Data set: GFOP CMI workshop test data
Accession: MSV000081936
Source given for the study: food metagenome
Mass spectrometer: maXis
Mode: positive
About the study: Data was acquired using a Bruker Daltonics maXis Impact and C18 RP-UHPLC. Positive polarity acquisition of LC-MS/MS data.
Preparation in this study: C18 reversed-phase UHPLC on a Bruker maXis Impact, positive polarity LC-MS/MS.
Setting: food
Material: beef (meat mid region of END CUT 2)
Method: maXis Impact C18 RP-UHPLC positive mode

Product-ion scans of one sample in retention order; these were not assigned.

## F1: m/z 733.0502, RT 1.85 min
{"mass": [115.040, 131.000, 149.010, 377.019, 397.027, 602.021, 622.032, 644.006], "i": [12, 32, 47, 29, 14, 19, 100, 43]}

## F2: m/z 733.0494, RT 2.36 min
{"mass": [115.038, 131.001, 149.013, 377.016, 386.019, 602.030, 622.031, 623.033, 644.011], "i": [17, 30, 19, 29, 10, 16, 100, 11, 45]}

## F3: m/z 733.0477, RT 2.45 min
{"mass": [131.003, 149.011, 377.017, 386.022, 602.027, 603.032, 622.029, 623.036, 641.015, 644.009], "i": [46, 28, 48, 12, 13, 12, 100, 15, 12, 62]}

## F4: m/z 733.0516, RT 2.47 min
{"mass": [131.000, 149.012, 167.022, 377.016, 622.034, 623.037, 644.004], "i": [42, 31, 16, 62, 100, 17, 61]}

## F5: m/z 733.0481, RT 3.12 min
{"mass": [115.040, 131.004, 149.013, 377.014, 602.024, 622.029, 623.026, 644.007, 645.019], "i": [10, 37, 23, 35, 14, 100, 13, 42, 9]}

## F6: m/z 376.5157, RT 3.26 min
{"mass": [131.004, 140.066, 149.009, 172.089, 198.069, 200.077, 216.079, 243.053, 243.086, 244.087, 359.126], "i": [6, 4, 6, 12, 8, 6, 9, 6, 100, 12, 4]}

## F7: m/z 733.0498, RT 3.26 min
{"mass": [131.000, 149.012, 377.017, 622.027, 623.035, 641.530, 644.010], "i": [31, 14, 58, 100, 16, 10, 41]}

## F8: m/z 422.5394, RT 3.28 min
{"mass": [131.001, 149.010, 288.485, 297.499, 318.495, 376.517], "i": [100, 63, 26, 27, 20, 18]}

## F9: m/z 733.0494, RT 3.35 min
{"mass": [131.001, 149.014, 286.134, 377.019, 602.008, 622.030, 623.026, 644.011], "i": [50, 30, 14, 49, 22, 100, 14, 36]}

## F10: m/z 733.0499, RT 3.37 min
{"mass": [131.000, 149.012, 377.019, 602.013, 622.032, 623.032, 640.998, 644.014], "i": [24, 24, 54, 15, 100, 17, 14, 46]}

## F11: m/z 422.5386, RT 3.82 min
{"mass": [98.974, 131.002, 149.015, 153.005, 167.024, 287.947, 393.972], "i": [16, 100, 55, 16, 40, 22, 17]}

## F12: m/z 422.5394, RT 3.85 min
{"mass": [100.990, 112.992, 131.001, 149.011, 167.021], "i": [11, 15, 100, 64, 28]}

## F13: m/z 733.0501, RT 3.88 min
{"mass": [131.001, 149.014, 377.018, 602.026, 622.032, 623.036, 640.997, 644.008], "i": [32, 18, 50, 12, 100, 20, 10, 38]}

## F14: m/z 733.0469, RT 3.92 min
{"mass": [131.000, 149.010, 167.024, 377.019, 386.017, 622.028, 623.031, 644.013], "i": [45, 49, 17, 55, 13, 100, 20, 46]}

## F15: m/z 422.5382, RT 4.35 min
{"mass": [112.990, 131.002, 149.011, 167.022, 233.033], "i": [14, 100, 36, 23, 13]}

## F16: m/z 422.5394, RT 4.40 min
{"mass": [131.002, 149.012, 331.949, 333.074], "i": [100, 96, 12, 12]}

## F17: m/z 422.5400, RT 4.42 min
{"mass": [112.991, 131.002, 149.012, 276.483, 297.490, 318.502, 338.496, 376.515], "i": [20, 100, 69, 18, 31, 22, 15, 20]}

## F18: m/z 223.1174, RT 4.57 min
{"mass": [99.015, 125.017, 126.026, 127.032, 144.077, 145.089, 146.061, 149.011, 159.103, 160.075, 170.076, 173.063, 173.084, 174.091, 175.093, 185.099, 186.092, 187.097, 188.105, 202.122, 203.125, 220.078], "i": [7, 6, 14, 8, 8, 10, 7, 6, 8, 5, 15, 7, 9, 78, 9, 10, 6, 8, 24, 100, 10, 8]}

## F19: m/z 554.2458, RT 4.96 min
{"mass": [148.000, 395.253, 502.251, 518.229, 520.282, 536.239, 538.288, 554.246], "i": [4, 4, 4, 3, 4, 13, 7, 100]}

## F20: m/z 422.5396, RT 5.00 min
{"mass": [112.991, 131.002, 149.013, 167.020, 221.036, 393.975], "i": [26, 100, 88, 20, 15, 20]}

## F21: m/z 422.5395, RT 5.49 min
{"mass": [112.991, 131.001, 149.013, 167.022, 248.984], "i": [21, 100, 58, 22, 17]}

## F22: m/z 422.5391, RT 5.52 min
{"mass": [131.002, 149.013, 329.004, 351.967], "i": [100, 65, 13, 13]}

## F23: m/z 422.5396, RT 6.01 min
{"mass": [131.000, 149.012, 167.020, 393.976, 413.977], "i": [100, 91, 18, 24, 22]}

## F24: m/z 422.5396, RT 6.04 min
{"mass": [98.973, 131.001, 149.014, 288.487, 297.486, 376.518], "i": [27, 100, 95, 20, 22, 30]}

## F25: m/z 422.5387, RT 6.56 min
{"mass": [112.994, 131.002, 149.011, 288.489, 317.497], "i": [19, 100, 76, 19, 24]}

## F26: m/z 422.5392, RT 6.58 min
{"mass": [98.976, 131.000, 149.012, 167.022, 353.958, 393.970, 413.975], "i": [30, 100, 95, 17, 18, 21, 23]}

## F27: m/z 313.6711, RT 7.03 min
{"mass": [104.108, 105.032, 112.992, 131.002, 136.930, 139.031, 149.012, 149.061, 150.064, 154.944, 158.036, 162.948, 163.017, 180.957, 184.073, 198.969, 210.967, 216.976, 228.978, 258.042, 296.058], "i": [20, 26, 14, 35, 8, 6, 21, 58, 8, 11, 12, 8, 12, 13, 100, 11, 9, 9, 16, 7, 8]}

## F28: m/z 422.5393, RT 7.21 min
{"mass": [131.002, 149.010, 167.024, 276.484, 288.486, 376.512], "i": [100, 74, 30, 18, 23, 39]}

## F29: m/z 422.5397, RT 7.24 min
{"mass": [85.028, 112.996, 130.999, 149.013], "i": [18, 17, 100, 84]}

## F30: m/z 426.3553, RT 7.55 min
{"mass": [85.029, 86.032, 121.099, 144.103, 227.127, 367.284, 426.358], "i": [54, 4, 6, 14, 4, 8, 100]}

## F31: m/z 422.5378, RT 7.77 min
{"mass": [98.975, 112.992, 131.002, 149.013, 167.023, 184.075, 239.149, 413.971], "i": [17, 16, 100, 55, 23, 14, 20, 13]}

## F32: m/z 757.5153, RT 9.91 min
{"mass": [184.074, 185.076, 293.213, 757.516], "i": [100, 6, 2, 29]}

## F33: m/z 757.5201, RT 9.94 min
{"mass": [124.996, 184.073, 185.077, 755.456, 757.520], "i": [3, 100, 5, 2, 31]}

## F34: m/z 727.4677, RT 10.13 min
{"mass": [87.046, 184.074, 337.272, 337.305, 338.277, 339.289, 727.470], "i": [5, 20, 10, 5, 4, 11, 100]}

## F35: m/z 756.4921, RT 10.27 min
{"mass": [81.033, 86.098, 184.073, 185.081, 190.901, 339.284, 733.495, 756.493], "i": [3, 4, 100, 3, 3, 3, 3, 48]}

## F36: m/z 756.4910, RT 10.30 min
{"mass": [184.073, 337.104, 365.303, 591.373, 733.488, 734.000, 756.494], "i": [100, 3, 4, 4, 6, 4, 76]}

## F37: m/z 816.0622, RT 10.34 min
{"mass": [175.134, 184.073, 185.076, 337.101, 505.352, 630.556, 795.550, 813.681, 814.559, 816.060], "i": [2, 100, 8, 2, 2, 2, 2, 2, 4, 47]}

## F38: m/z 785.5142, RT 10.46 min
{"mass": [184.073, 185.078, 785.511], "i": [100, 5, 10]}

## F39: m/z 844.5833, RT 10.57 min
{"mass": [184.071, 337.104, 445.283, 564.380, 844.580], "i": [17, 4, 5, 4, 100]}

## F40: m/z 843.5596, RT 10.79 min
{"mass": [87.044, 184.072, 337.105, 476.296, 533.328, 591.378, 649.411, 707.459, 843.556], "i": [5, 7, 5, 4, 4, 4, 5, 4, 100]}

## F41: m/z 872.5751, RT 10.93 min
{"mass": [157.124, 190.898, 203.052, 417.247, 475.288, 533.333, 591.371, 649.416, 765.493, 823.557, 824.540, 870.593, 872.574], "i": [3, 3, 3, 4, 7, 5, 5, 3, 3, 3, 3, 3, 100]}

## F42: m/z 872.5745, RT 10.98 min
{"mass": [190.901, 203.053, 475.273, 591.369, 707.445, 870.093, 872.574], "i": [7, 5, 4, 4, 4, 4, 100]}

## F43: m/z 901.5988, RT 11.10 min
{"mass": [87.043, 117.094, 190.906, 417.239, 475.283, 533.322, 591.371, 649.403, 707.451, 765.475, 766.499, 815.038, 823.536, 824.540, 899.117, 899.633, 901.597], "i": [2, 2, 3, 4, 2, 4, 3, 4, 4, 3, 2, 2, 2, 2, 4, 2, 100]}

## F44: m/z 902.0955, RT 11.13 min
{"mass": [87.044, 200.121, 203.128, 229.141, 337.106, 417.246, 475.294, 533.324, 534.326, 591.372, 649.419, 707.453, 881.589, 899.575, 899.625, 902.100], "i": [7, 4, 3, 3, 2, 3, 3, 4, 2, 3, 3, 3, 3, 2, 3, 100]}

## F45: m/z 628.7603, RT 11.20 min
{"mass": [190.905, 447.286, 563.367, 621.416, 628.761], "i": [6, 8, 4, 4, 100]}

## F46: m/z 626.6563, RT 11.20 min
{"mass": [190.900, 394.973, 478.992, 479.994, 540.002, 541.012, 542.014, 559.021, 623.033, 623.373, 624.036, 625.038], "i": [5, 5, 6, 4, 6, 13, 6, 7, 100, 10, 47, 10]}

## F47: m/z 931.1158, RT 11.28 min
{"mass": [190.902, 200.119, 287.187, 417.252, 475.284, 533.333, 591.369, 707.456, 708.454, 765.499, 823.530, 881.577, 928.653, 929.146, 931.123], "i": [2, 3, 2, 3, 4, 2, 2, 3, 2, 3, 3, 2, 3, 2, 100]}

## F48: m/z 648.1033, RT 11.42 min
{"mass": [337.107, 409.265, 423.263, 438.287, 447.294, 648.106], "i": [7, 4, 5, 5, 5, 100]}

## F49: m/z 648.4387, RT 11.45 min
{"mass": [190.903, 337.103, 351.221, 389.256, 409.271, 417.245, 447.295, 632.092, 632.747, 648.440], "i": [2, 7, 3, 2, 6, 2, 4, 3, 3, 100]}

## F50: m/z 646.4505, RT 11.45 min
{"mass": [157.102, 186.122, 337.108, 438.283, 447.299, 475.300, 563.372, 632.089, 632.416, 632.778], "i": [43, 60, 100, 46, 51, 77, 44, 57, 50, 59]}

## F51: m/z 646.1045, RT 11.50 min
{"mass": [135.004, 409.267, 417.246, 467.305, 475.293, 496.831, 505.339, 563.373, 621.417, 632.076, 632.421], "i": [68, 54, 49, 51, 69, 45, 100, 51, 84, 95, 68]}

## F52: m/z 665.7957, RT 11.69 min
{"mass": [135.002, 356.225, 394.252, 423.269, 438.284, 447.293, 475.286, 591.365, 621.424, 649.419, 651.438, 651.768, 652.110, 663.450], "i": [66, 36, 65, 53, 47, 35, 79, 45, 39, 39, 100, 60, 64, 45]}

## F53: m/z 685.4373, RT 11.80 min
{"mass": [685.435], "i": [100]}

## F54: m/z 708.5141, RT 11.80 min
{"mass": [203.049, 439.200, 495.266, 496.267, 497.273, 551.328, 552.334, 553.337, 607.391, 608.396, 609.395, 663.454, 664.459, 665.471, 706.478, 708.504], "i": [3, 6, 45, 15, 5, 71, 33, 5, 100, 35, 9, 73, 37, 10, 4, 4]}

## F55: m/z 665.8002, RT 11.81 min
{"mass": [135.003, 363.175, 383.143, 438.296, 439.203, 440.216, 447.299, 495.267, 496.271, 497.272, 551.328, 552.333, 553.335, 607.391, 608.395, 609.396, 663.458], "i": [6, 5, 12, 3, 31, 9, 4, 100, 32, 10, 77, 38, 10, 49, 19, 5, 18]}

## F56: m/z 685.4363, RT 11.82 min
{"mass": [685.436], "i": [100]}

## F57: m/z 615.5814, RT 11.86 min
{"mass": [615.462, 615.580], "i": [2, 100]}

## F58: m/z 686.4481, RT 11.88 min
{"mass": [135.005, 394.250, 423.259, 452.284, 481.308, 533.312, 670.787, 671.107, 671.446, 671.784, 686.448], "i": [3, 3, 2, 3, 2, 3, 2, 3, 4, 3, 100]}

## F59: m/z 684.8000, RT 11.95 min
{"mass": [87.047, 135.003, 380.243, 394.232, 417.246, 423.264, 467.309, 475.285, 476.290, 481.320, 510.325, 649.416, 670.773, 671.116, 671.435], "i": [54, 71, 35, 35, 37, 65, 41, 100, 46, 59, 51, 38, 78, 64, 54]}

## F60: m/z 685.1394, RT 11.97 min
{"mass": [417.242, 452.282, 481.308, 533.323, 539.350, 559.523, 591.373, 649.404, 670.790, 671.115, 671.452, 683.426], "i": [77, 82, 65, 64, 49, 63, 77, 58, 100, 83, 95, 99]}
